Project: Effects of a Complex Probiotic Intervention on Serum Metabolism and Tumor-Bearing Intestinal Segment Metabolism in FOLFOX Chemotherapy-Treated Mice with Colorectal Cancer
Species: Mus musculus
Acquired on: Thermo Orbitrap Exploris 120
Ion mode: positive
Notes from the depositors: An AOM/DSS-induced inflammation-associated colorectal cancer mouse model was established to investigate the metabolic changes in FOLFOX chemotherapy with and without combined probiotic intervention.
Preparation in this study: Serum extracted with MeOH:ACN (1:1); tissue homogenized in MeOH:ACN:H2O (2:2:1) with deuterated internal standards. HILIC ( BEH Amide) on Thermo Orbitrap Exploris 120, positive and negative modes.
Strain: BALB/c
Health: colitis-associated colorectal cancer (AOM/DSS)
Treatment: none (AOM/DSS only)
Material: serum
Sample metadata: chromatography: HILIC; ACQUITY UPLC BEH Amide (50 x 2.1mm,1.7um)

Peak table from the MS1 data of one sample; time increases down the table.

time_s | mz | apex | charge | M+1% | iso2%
32 | 892.675 | 8.3e5 | - | - | -
32 | 453.210 | 7.6e5 | - | - | -
33 | 85.175 | 2.7e6 | - | - | -
33 | 866.661 | 2.6e6 | - | - | -
33 | 88.290 | 2.5e6 | - | - | -
33 | 92.957 | 2.3e6 | - | - | -
33 | 870.539 | 1.6e6 | - | - | -
33 | 87.842 | 1.4e6 | - | - | -
33 | 88.401 | 1.2e6 | - | - | -
33 | 802.573 | 1.2e6 | - | - | -
33 | 92.844 | 9.8e5 | - | - | -
33 | 497.236 | 7.6e5 | - | - | -
33 | 88.177 | 5.0e5 | - | - | -
33 | 87.175 | 2.1e6 | - | - | -
33 | 88.510 | 1.8e6 | - | - | -
33 | 764.559 | 1.4e6 | - | - | -
33 | 88.066 | 1.2e6 | - | - | -
33 | 91.176 | 1.2e6 | - | - | -
33 | 762.541 | 1.0e6 | - | - | -
33 | 202.652 | 9.5e5 | - | - | -
33 | 802.666 | 8.9e5 | - | - | -
34 | 564.358 | 2.4e6 | 1 | 31 | -
34 | 738.544 | 1.3e6 | - | - | -
34 | 85.399 | 1.1e6 | - | - | -
34 | 774.638 | 1.0e6 | - | - | -
34 | 88.621 | 9.8e5 | - | - | -
34 | 744.629 | 7.1e5 | - | - | -
35 | 792.552 | 2.1e6 | - | - | -
35 | 773.625 | 1.8e6 | - | - | -
35 | 90.403 | 1.8e6 | - | - | -
35 | 302.305 | 1.4e6 | - | - | -
35 | 88.958 | 1.2e6 | - | - | -
35 | 195.645 | 9.0e5 | - | - | -
35 | 87.736 | 1.6e6 | - | - | -
36 | 787.527 | 2.7e6 | - | - | -
36 | 85.843 | 2.6e6 | - | - | -
36 | 828.613 | 1.5e6 | - | - | -
36 | 85.955 | 1.2e6 | - | - | -
36 | 608.386 | 1.2e6 | - | - | -
36 | 193.098 | 8.4e5 | - | - | -
36 | 196.652 | 7.9e5 | - | - | -
37 | 728.561 | 2.2e6 | - | - | -
37 | 726.539 | 2.0e6 | 1 | 48 | -
37 | 84.062 | 1.8e6 | - | - | -
37 | 86.728 | 1.8e6 | - | - | -
37 | 189.645 | 1.7e6 | - | - | -
37 | 771.065 | 1.6e6 | - | - | -
37 | 766.534 | 1.1e6 | - | - | -
37 | 778.539 | 1.0e6 | - | - | -
37 | 88.503 | 1.0e6 | - | - | -
37 | 190.147 | 8.8e5 | - | - | -
37 | 82.957 | 8.7e5 | - | - | -
37 | 716.556 | 8.7e5 | - | - | -
37 | 652.406 | 8.2e5 | - | - | -
37 | 783.074 | 7.4e5 | - | - | -
37 | 190.019 | 7.0e5 | - | - | -
37 | 700.525 | 2.2e6 | 1 | 46 | -
37 | 702.538 | 1.9e6 | - | - | -
37 | 784.078 | 1.7e6 | - | - | -
37 | 740.519 | 1.2e6 | - | - | -
37 | 754.537 | 8.4e5 | - | - | -
37 | 82.729 | 7.8e5 | - | - | -
37 | 800.576 | 5.7e5 | - | - | -
38 | 81.842 | 8.4e5 | - | - | -
39 | 428.777 | 7.0e5 | - | - | -
39 | 750.601 | 2.8e6 | 1 | 44 | -
39 | 86.060 | 2.2e6 | - | - | -
39 | 718.537 | 1.7e6 | 1 | 45 | -
39 | 716.523 | 1.1e6 | 1 | 58 | -
39 | 398.761 | 1.1e6 | 2 | 54 | -
39 | 168.065 | 6.2e5 | - | - | -
39 | 1162.855 | 5.6e5 | - | - | -
39 | 130.159 | 3.6e5 | - | - | -
39 | 270.315 | 3.4e5 | - | - | -
39 | 78.175 | 2.5e5 | - | - | -
40 | 266.186 | 1.7e6 | 1 | 15 | -
40 | 772.528 | 1.7e6 | - | - | -
40 | 826.597 | 1.1e6 | 1 | 69 | -
40 | 86.096 | 8.4e5 | - | - | -
40 | 529.529 | 8.3e5 | 1 | 48 | -
40 | 573.555 | 7.7e5 | - | - | -
40 | 780.587 | 7.3e5 | - | - | -
40 | 705.585 | 4.9e5 | - | - | -
40 | 729.559 | 4.5e5 | - | - | -
40 | 310.222 | 4.4e5 | - | - | -
40 | 731.610 | 4.1e5 | - | - | -
40 | 840.651 | 3.5e5 | - | - | -
40 | 689.559 | 3.5e5 | - | - | -
40 | 208.154 | 3.5e5 | - | - | -
40 | 754.538 | 3.2e5 | - | - | -
40 | 72.081 | 2.9e5 | - | - | -
40 | 172.040 | 2.8e5 | - | - | -
41 | 150.058 | 2.3e6 | - | - | -
41 | 836.548 | 1.6e6 | 1 | 51 | -
41 | 838.559 | 7.9e5 | 1 | 41 | -
41 | 258.279 | 7.7e5 | - | - | -
41 | 429.373 | 6.5e5 | 1 | 25 | -
41 | 866.625 | 5.7e5 | 1 | 56 | -
41 | 844.527 | 5.4e5 | 1 | 50 | -
41 | 823.602 | 5.2e5 | - | - | -
41 | 828.554 | 5.1e5 | - | - | -
41 | 701.560 | 4.9e5 | - | - | -
41 | 864.572 | 4.8e5 | 1 | 81 | -
41 | 849.563 | 4.2e5 | - | - | -
41 | 799.672 | 3.9e5 | - | - | -
41 | 617.583 | 3.9e5 | - | - | -
41 | 870.653 | 3.1e5 | - | - | -
41 | 814.559 | 3.1e5 | - | - | -
41 | 503.315 | 3.1e5 | - | - | -
41 | 839.635 | 2.7e5 | - | - | -
41 | 852.610 | 2.6e5 | - | - | -
41 | 792.591 | 2.5e5 | - | - | -
41 | 692.521 | 2.4e5 | - | - | -
41 | 872.559 | 2.3e5 | - | - | -
41 | 288.253 | 1.9e5 | - | - | -
41 | 781.055 | 1.9e5 | - | - | -
41 | 90.410 | 1.8e5 | - | - | -
41 | 797.625 | 1.7e5 | - | - | -
41 | 173.071 | 2.9e6 | 1 | 15 | -
41 | 274.274 | 1.7e6 | 1 | 20 | -
41 | 842.625 | 7.1e5 | - | - | -
41 | 279.083 | 5.2e5 | - | - | -
41 | 793.555 | 4.4e5 | - | - | -
41 | 826.560 | 4.0e5 | - | - | -
41 | 242.284 | 3.6e5 | - | - | -
41 | 868.640 | 3.5e5 | - | - | -
41 | 817.652 | 3.2e5 | - | - | -
41 | 883.517 | 2.4e5 | - | - | -
41 | 200.034 | 2.0e5 | - | - | -
41 | 331.190 | 1.9e5 | - | - | -
41 | 104.071 | 1.8e5 | - | - | -
41 | 92.037 | 1.7e5 | - | - | -
41 | 174.128 | 1.5e5 | - | - | -
42 | 99.092 | 5.9e5 | - | - | -
42 | 99.055 | 4.8e5 | - | - | -
42 | 172.087 | 4.5e5 | - | - | -
42 | 902.576 | 4.5e5 | 1 | 55 | -
42 | 249.185 | 3.0e5 | - | - | -
42 | 313.183 | 2.5e5 | - | - | -
42 | 279.093 | 1.7e5 | - | - | -
43 | 802.593 | 9.8e5 | 1 | 56 | -
43 | 113.071 | 5.7e5 | - | - | -
43 | 200.237 | 3.9e5 | - | - | -
43 | 318.300 | 3.5e5 | - | - | -
43 | 252.159 | 3.4e5 | - | - | -
43 | 148.060 | 3.2e5 | - | - | -
43 | 881.504 | 3.2e5 | 1 | 56 | -
43 | 135.044 | 3.1e5 | - | - | -
43 | 205.118 | 2.5e5 | - | - | -
43 | 81.045 | 2.4e5 | - | - | -
43 | 252.126 | 2.4e5 | - | - | -
43 | 396.274 | 2.3e5 | - | - | -
43 | 101.071 | 2.0e5 | - | - | -
43 | 496.421 | 1.9e5 | - | - | -
43 | 88.051 | 1.7e5 | - | - | -
43 | 850.568 | 1.6e5 | - | - | -
43 | 126.055 | 1.4e5 | - | - | -
43 | 394.295 | 1.4e5 | - | - | -
43 | 557.287 | 1.3e5 | - | - | -
43 | 175.087 | 9.7e5 | 1 | 15 | -
43 | 122.081 | 6.1e5 | - | - | -
43 | 279.159 | 4.8e5 | - | - | -
43 | 286.100 | 3.9e5 | - | - | -
43 | 411.322 | 2.3e5 | - | - | -
43 | 234.149 | 2.2e5 | - | - | -
43 | 865.529 | 1.9e5 | - | - | -
43 | 281.173 | 1.7e5 | - | - | -
43 | 337.142 | 1.6e5 | - | - | -
43 | 128.071 | 1.5e5 | - | - | -
43 | 129.102 | 1.4e5 | - | - | -
43 | 339.289 | 1.3e5 | - | - | -
43 | 920.587 | 1.3e5 | - | - | -
43 | 907.527 | 1.3e5 | - | - | -
43 | 600.468 | 1.2e5 | - | - | -
43 | 517.331 | 1.2e5 | - | - | -
43 | 805.583 | 9.4e4 | - | - | -
44 | 218.092 | 2.3e6 | 1 | 14 | -
44 | 169.076 | 1.9e6 | 1 | 13 | -
44 | 226.180 | 1.8e6 | 1 | 15 | -
44 | 244.191 | 1.7e6 | 1 | 13 | -
44 | 804.608 | 6.5e5 | - | - | -
44 | 300.290 | 5.4e5 | - | - | -
44 | 191.081 | 5.1e5 | - | - | -
44 | 770.483 | 4.7e5 | 1 | 54 | -
44 | 266.173 | 4.5e5 | - | - | -
44 | 511.303 | 4.0e5 | - | - | -
44 | 149.071 | 4.0e5 | - | - | -
44 | 180.175 | 4.0e5 | - | - | -
44 | 177.066 | 3.9e5 | - | - | -
44 | 146.060 | 3.2e5 | - | - | -
44 | 207.076 | 3.2e5 | - | - | -
44 | 191.023 | 2.9e5 | - | - | -
44 | 500.304 | 2.6e5 | - | - | -
44 | 140.082 | 2.5e5 | - | - | -
44 | 208.133 | 2.5e5 | - | - | -
44 | 627.534 | 2.0e5 | - | - | -
44 | 401.262 | 1.7e5 | - | - | -
44 | 162.055 | 1.6e5 | - | - | -
44 | 787.677 | 1.6e5 | - | - | -
44 | 144.102 | 1.5e5 | - | - | -
44 | 283.190 | 1.4e5 | - | - | -
44 | 445.288 | 1.2e5 | - | - | -
44 | 162.076 | 1.0e5 | - | - | -
45 | 272.186 | 1.1e6 | 1 | 16 | -
45 | 178.071 | 8.4e5 | - | - | -
45 | 158.060 | 7.3e5 | - | - | -
45 | 171.149 | 6.8e5 | - | - | -
45 | 167.093 | 6.7e5 | - | - | -
45 | 130.086 | 6.2e5 | - | - | -
45 | 171.092 | 4.4e5 | - | - | -
45 | 198.185 | 3.9e5 | - | - | -
45 | 167.081 | 3.7e5 | - | - | -
45 | 246.133 | 3.5e5 | - | - | -
45 | 85.076 | 3.4e5 | - | - | -
45 | 306.124 | 3.4e5 | - | - | -
45 | 475.283 | 3.0e5 | - | - | -
45 | 84.044 | 2.8e5 | - | - | -
45 | 493.292 | 2.6e5 | - | - | -
45 | 186.066 | 2.4e5 | - | - | -
45 | 219.076 | 2.3e5 | - | - | -
45 | 174.079 | 2.2e5 | - | - | -
45 | 712.454 | 2.2e5 | - | - | -
45 | 188.082 | 2.0e5 | - | - | -
45 | 121.032 | 1.9e5 | - | - | -
45 | 251.077 | 1.8e5 | - | - | -
45 | 524.371 | 1.7e5 | - | - | -
45 | 199.108 | 1.5e5 | - | - | -
45 | 539.277 | 1.4e5 | - | - | -
45 | 521.420 | 1.4e5 | - | - | -
45 | 251.103 | 1.3e5 | - | - | -
45 | 714.469 | 1.3e5 | - | - | -
45 | 452.395 | 1.2e5 | - | - | -
45 | 309.123 | 1.2e5 | - | - | -
45 | 831.569 | 1.2e5 | - | - | -
45 | 89.071 | 1.1e5 | - | - | -
45 | 795.070 | 1.1e5 | - | - | -
45 | 893.561 | 1.0e5 | - | - | -
45 | 111.055 | 1.6e6 | - | - | -
45 | 108.056 | 9.9e5 | - | - | -
45 | 125.071 | 8.7e5 | - | - | -
45 | 154.053 | 4.7e5 | - | - | -
45 | 122.071 | 3.8e5 | - | - | -
45 | 307.108 | 3.4e5 | - | - | -
45 | 137.071 | 3.3e5 | - | - | -
45 | 491.277 | 3.3e5 | - | - | -
45 | 270.112 | 2.3e5 | - | - | -
45 | 143.034 | 1.9e5 | - | - | -
45 | 409.307 | 1.8e5 | - | - | -
45 | 531.270 | 1.6e5 | - | - | -
45 | 124.087 | 1.5e5 | - | - | -
45 | 304.108 | 1.5e5 | - | - | -
45 | 338.342 | 1.5e5 | - | - | -
45 | 251.175 | 1.5e5 | - | - | -
45 | 171.055 | 1.4e5 | - | - | -
45 | 322.119 | 1.3e5 | - | - | -
45 | 312.217 | 1.2e5 | - | - | -
45 | 515.276 | 1.1e5 | - | - | -
46 | 776.580 | 1.9e6 | 1 | 51 | -
46 | 509.288 | 4.3e5 | 1 | 26 | -
46 | 181.097 | 2.5e5 | - | - | -
46 | 344.316 | 2.2e5 | - | - | -
46 | 189.066 | 2.2e5 | - | - | -
46 | 141.102 | 1.8e5 | - | - | -
46 | 465.286 | 1.8e5 | - | - | -
46 | 909.535 | 1.4e5 | - | - | -
46 | 443.272 | 1.4e5 | - | - | -
46 | 337.274 | 1.3e5 | - | - | -
46 | 577.482 | 1.3e5 | - | - | -
46 | 204.077 | 1.1e5 | - | - | -
46 | 86.287 | 7.8e4 | - | - | -
47 | 245.095 | 2.8e5 | - | - | -
47 | 678.470 | 1.8e5 | - | - | -
47 | 166.050 | 1.8e5 | - | - | -
47 | 97.040 | 1.7e5 | - | - | -
47 | 533.287 | 1.6e5 | - | - | -
47 | 867.541 | 1.4e5 | - | - | -
47 | 211.119 | 1.2e5 | - | - | -
47 | 96.044 | 1.1e5 | - | - | -
47 | 246.243 | 1.1e5 | - | - | -
47 | 774.564 | 9.5e5 | 1 | 53 | -
47 | 242.175 | 4.4e5 | - | - | -
47 | 170.071 | 4.1e5 | - | - | -
47 | 282.119 | 2.0e5 | - | - | -
47 | 790.558 | 1.9e5 | - | - | -
47 | 130.050 | 1.3e5 | - | - | -
47 | 72.044 | 1.2e5 | - | - | -
47 | 814.534 | 1.1e5 | - | - | -
47 | 355.188 | 1.1e5 | - | - | -
47 | 291.080 | 1.1e5 | - | - | -
47 | 146.081 | 9.2e4 | - | - | -
48 | 192.048 | 1.3e6 | 1 | 9 | -
48 | 209.074 | 8.0e5 | - | - | -
48 | 221.092 | 3.8e5 | - | - | -
48 | 139.050 | 3.0e5 | - | - | -
48 | 289.031 | 2.5e5 | - | - | -
48 | 118.086 | 2.4e5 | - | - | -
48 | 385.306 | 2.4e5 | - | - | -
48 | 204.065 | 2.2e5 | - | - | -
48 | 291.113 | 2.1e5 | - | - | -
48 | 339.214 | 1.8e5 | - | - | -
48 | 326.987 | 1.6e5 | - | - | -
48 | 311.013 | 1.6e5 | - | - | -
48 | 113.046 | 1.5e5 | - | - | -
48 | 447.310 | 1.5e5 | - | - | -
48 | 195.069 | 1.4e5 | - | - | -
48 | 438.379 | 1.1e5 | - | - | -
48 | 487.299 | 1.1e5 | - | - | -
48 | 386.254 | 8.3e4 | - | - | -
48 | 353.161 | 8.0e4 | - | - | -
48 | 527.435 | 7.1e4 | - | - | -
49 | 140.118 | 4.0e5 | - | - | -
49 | 400.306 | 3.9e5 | 1 | 30 | -
49 | 147.055 | 2.4e5 | - | - | -
49 | 100.076 | 2.3e5 | - | - | -
49 | 373.278 | 2.1e5 | - | - | -
49 | 232.118 | 1.7e5 | - | - | -
49 | 173.067 | 1.5e5 | - | - | -
49 | 686.439 | 1.2e5 | - | - | -
49 | 300.202 | 8.5e4 | - | - | -
49 | 146.980 | 3.9e5 | - | - | -
49 | 308.139 | 2.2e5 | - | - | -
49 | 179.107 | 1.1e5 | - | - | -
49 | 227.994 | 1.0e5 | - | - | -
49 | 493.389 | 9.4e4 | - | - | -
49 | 644.494 | 7.8e4 | - | - | -
50 | 393.225 | 7.7e5 | 1 | 23 | -
50 | 335.222 | 6.1e5 | 1 | 27 | -
50 | 317.211 | 4.6e5 | - | - | -
50 | 416.301 | 4.2e5 | 1 | 26 | -
50 | 139.112 | 2.2e5 | - | - | -
50 | 132.987 | 1.8e5 | - | - | -
50 | 388.269 | 1.7e5 | - | - | -
50 | 110.071 | 1.5e5 | - | - | -
50 | 807.636 | 1.3e5 | - | - | -
50 | 235.119 | 1.1e5 | - | - | -
50 | 161.096 | 9.9e4 | - | - | -
50 | 142.061 | 9.8e4 | - | - | -
50 | 167.997 | 7.2e4 | - | - | -
51 | 88.076 | 1.3e6 | - | - | -
51 | 372.274 | 1.1e6 | - | - | -
51 | 319.227 | 7.9e5 | 1 | 22 | -
51 | 144.982 | 7.8e5 | - | - | -
51 | 301.216 | 7.4e5 | 1 | 22 | -
51 | 377.230 | 7.0e5 | 1 | 21 | -
51 | 393.204 | 5.3e5 | 1 | 25 | -
51 | 237.148 | 4.0e5 | - | - | -
51 | 337.237 | 2.1e5 | - | - | -
51 | 519.404 | 1.9e5 | - | - | -
51 | 199.180 | 1.8e5 | - | - | -
51 | 180.088 | 1.7e5 | - | - | -
51 | 772.494 | 1.3e5 | - | - | -
51 | 142.050 | 1.1e5 | - | - | -
51 | 148.961 | 1.1e5 | - | - | -
51 | 253.143 | 1.1e5 | - | - | -
51 | 315.195 | 1.0e5 | - | - | -
51 | 127.087 | 8.6e4 | - | - | -
51 | 283.175 | 8.4e4 | - | - | -
51 | 156.138 | 8.4e4 | - | - | -
51 | 206.066 | 6.8e4 | - | - | -
51 | 175.082 | 1.0e6 | - | - | -
51 | 197.064 | 9.2e5 | - | - | -
51 | 202.217 | 7.0e5 | 1 | 13 | -
51 | 103.050 | 3.9e5 | - | - | -
51 | 333.206 | 2.5e5 | - | - | -
51 | 289.183 | 1.7e5 | - | - | -
51 | 115.050 | 1.6e5 | - | - | -
51 | 85.040 | 1.2e5 | - | - | -
51 | 391.209 | 1.1e5 | - | - | -
51 | 279.232 | 1.0e5 | - | - | -
51 | 579.499 | 9.9e4 | - | - | -
51 | 193.046 | 7.3e4 | - | - | -
52 | 212.164 | 4.2e5 | - | - | -
52 | 230.175 | 3.7e5 | - | - | -
52 | 750.566 | 3.1e5 | 1 | 45 | -
52 | 213.038 | 2.4e5 | - | - | -
52 | 209.023 | 1.6e5 | - | - | -
52 | 154.098 | 1.3e5 | - | - | -
52 | 351.145 | 8.5e4 | - | - | -
52 | 70.029 | 8.5e4 | - | - | -
52 | 379.247 | 8.3e4 | - | - | -
52 | 541.449 | 6.9e4 | - | - | -
53 | 139.123 | 1.3e5 | - | - | -
53 | 326.080 | 9.1e4 | - | - | -
53 | 350.113 | 6.6e4 | - | - | -
53 | 758.604 | 2.7e5 | - | - | -
53 | 191.077 | 2.4e5 | - | - | -
53 | 829.679 | 1.0e5 | - | - | -
53 | 199.108 | 7.1e4 | - | - | -
54 | 213.059 | 7.6e5 | - | - | -
54 | 409.199 | 5.5e5 | 1 | 23 | -
54 | 229.033 | 3.4e5 | - | - | -
54 | 130.065 | 3.0e5 | - | - | -
54 | 239.164 | 2.3e5 | - | - | -
54 | 353.231 | 1.9e5 | - | - | -
54 | 293.113 | 1.9e5 | - | - | -
54 | 311.183 | 1.7e5 | - | - | -
54 | 143.082 | 1.4e5 | - | - | -
54 | 174.066 | 1.1e5 | - | - | -
54 | 473.266 | 1.1e5 | - | - | -
54 | 352.129 | 8.9e4 | - | - | -
